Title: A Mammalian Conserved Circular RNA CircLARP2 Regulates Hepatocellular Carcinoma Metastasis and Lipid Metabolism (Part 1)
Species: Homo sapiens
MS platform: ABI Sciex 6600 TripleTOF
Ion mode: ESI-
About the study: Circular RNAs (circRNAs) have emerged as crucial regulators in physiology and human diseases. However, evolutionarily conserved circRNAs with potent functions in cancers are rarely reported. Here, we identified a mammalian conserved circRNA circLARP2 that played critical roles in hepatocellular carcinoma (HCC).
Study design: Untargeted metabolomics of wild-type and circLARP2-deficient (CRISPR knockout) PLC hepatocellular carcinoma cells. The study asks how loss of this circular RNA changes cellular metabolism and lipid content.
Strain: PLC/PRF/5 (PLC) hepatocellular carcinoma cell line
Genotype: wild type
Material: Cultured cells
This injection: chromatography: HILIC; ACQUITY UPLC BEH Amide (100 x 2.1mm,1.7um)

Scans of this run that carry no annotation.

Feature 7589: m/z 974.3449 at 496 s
	mz:914.3524 ab:534
	mz:914.2971 ab:534
	mz:914.2759 ab:981
	mz:855.2354 ab:537
	mz:812.2281 ab:268
	mz:811.2352 ab:1000
	mz:811.1672 ab:265
	mz:731.2697 ab:268
	mz:672.1777 ab:268
	mz:628.1859 ab:268
	mz:628.1437 ab:671
	mz:608.1613 ab:403
	mz:425.0730 ab:268
	mz:306.0584 ab:268

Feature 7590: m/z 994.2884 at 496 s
	mz:994.2916 ab:702
	mz:874.1758 ab:103
	mz:855.2600 ab:103
	mz:812.2401 ab:207
	mz:811.2473 ab:675
	mz:811.2232 ab:1000
	mz:811.0792 ab:103
	mz:811.0352 ab:103
	mz:752.1481 ab:103
	mz:731.2469 ab:103
	mz:628.1437 ab:310
	mz:628.1120 ab:207
	mz:425.0788 ab:103
	mz:280.0266 ab:103

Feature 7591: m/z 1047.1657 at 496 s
	mz:1047.1705 ab:1000
	mz:949.2134 ab:667
	mz:949.1744 ab:1000
	mz:864.0806 ab:1000
	mz:846.0922 ab:333
	mz:811.1912 ab:333
	mz:766.1085 ab:333
	mz:766.0851 ab:333
	mz:748.1226 ab:333
	mz:748.0880 ab:333
	mz:681.0081 ab:333
	mz:628.1331 ab:333
	mz:583.0538 ab:667
	mz:280.0431 ab:333

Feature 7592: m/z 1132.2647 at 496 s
	mz:1047.3615 ab:250
	mz:1034.2471 ab:250
	mz:950.1747 ab:250
	mz:949.2263 ab:750
	mz:949.1830 ab:1000
	mz:949.1571 ab:1000
	mz:949.1268 ab:250
	mz:931.1867 ab:750
	mz:766.1396 ab:500
	mz:748.1034 ab:250
	mz:748.0612 ab:250
	mz:194.9398 ab:250

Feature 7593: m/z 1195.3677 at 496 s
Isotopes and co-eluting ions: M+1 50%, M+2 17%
	mz:1195.3625 ab:1000
	mz:1191.6053 ab:27
	mz:1177.3297 ab:53
	mz:1013.3231 ab:53
	mz:1012.2812 ab:294
	mz:994.3270 ab:27
	mz:994.2916 ab:308
	mz:829.2153 ab:80
	mz:829.1789 ab:53
	mz:811.2232 ab:80
	mz:646.1468 ab:27
	mz:280.0172 ab:27
	mz:96.9621 ab:27

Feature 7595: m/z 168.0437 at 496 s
	mz:78.9616 ab:1000
	mz:62.9648 ab:39

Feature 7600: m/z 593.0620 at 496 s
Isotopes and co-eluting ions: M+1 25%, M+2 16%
	mz:593.0682 ab:1000
	mz:338.0558 ab:667
	mz:338.0300 ab:333
	mz:319.9591 ab:333
	mz:306.0707 ab:1000
	mz:304.0460 ab:333
	mz:287.9948 ab:333
	mz:286.0475 ab:333
	mz:272.0891 ab:667
	mz:254.0709 ab:333
	mz:228.0556 ab:333
	mz:166.9637 ab:333

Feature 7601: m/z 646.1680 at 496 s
	mz:463.0874 ab:42
	mz:280.0313 ab:1000
	mz:190.9485 ab:55
	mz:96.9691 ab:810
	mz:78.9603 ab:69

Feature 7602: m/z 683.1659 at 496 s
	mz:554.1141 ab:185
	mz:467.1025 ab:185
	mz:433.1239 ab:185
	mz:433.0975 ab:185
	mz:403.0051 ab:93
	mz:402.9768 ab:93
	mz:402.0156 ab:185
	mz:401.9902 ab:93
	mz:401.1314 ab:93
	mz:338.0455 ab:93
	mz:304.0779 ab:93
	mz:280.0337 ab:1000
	mz:261.1364 ab:278
	mz:96.9691 ab:370

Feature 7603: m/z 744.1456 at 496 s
	mz:683.1659 ab:39
	mz:646.1504 ab:78
	mz:561.0453 ab:39
	mz:463.0995 ab:58
	mz:378.0176 ab:150
	mz:360.0070 ab:58
	mz:280.0384 ab:393
	mz:194.9457 ab:1000
	mz:176.9363 ab:224
	mz:96.9746 ab:108

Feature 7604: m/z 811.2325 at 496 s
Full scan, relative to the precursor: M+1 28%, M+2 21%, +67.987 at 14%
	mz:811.2312 ab:294
	mz:629.1689 ab:117
	mz:628.1683 ab:1000
	mz:628.1401 ab:885
	mz:445.0779 ab:294
	mz:378.0285 ab:117
	mz:378.0094 ab:117
	mz:280.0290 ab:117
	mz:248.0154 ab:117
	mz:202.9463 ab:59
	mz:194.9398 ab:294
	mz:194.9222 ab:59
	mz:176.9251 ab:117
	mz:96.9663 ab:117

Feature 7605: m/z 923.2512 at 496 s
	mz:923.2413 ab:156
	mz:744.2114 ab:78
	mz:741.1901 ab:156
	mz:740.2455 ab:78
	mz:740.1843 ab:1000
	mz:740.1270 ab:78
	mz:740.1041 ab:78
	mz:628.1507 ab:78
	mz:628.1367 ab:156
	mz:611.1415 ab:78
	mz:445.0809 ab:78
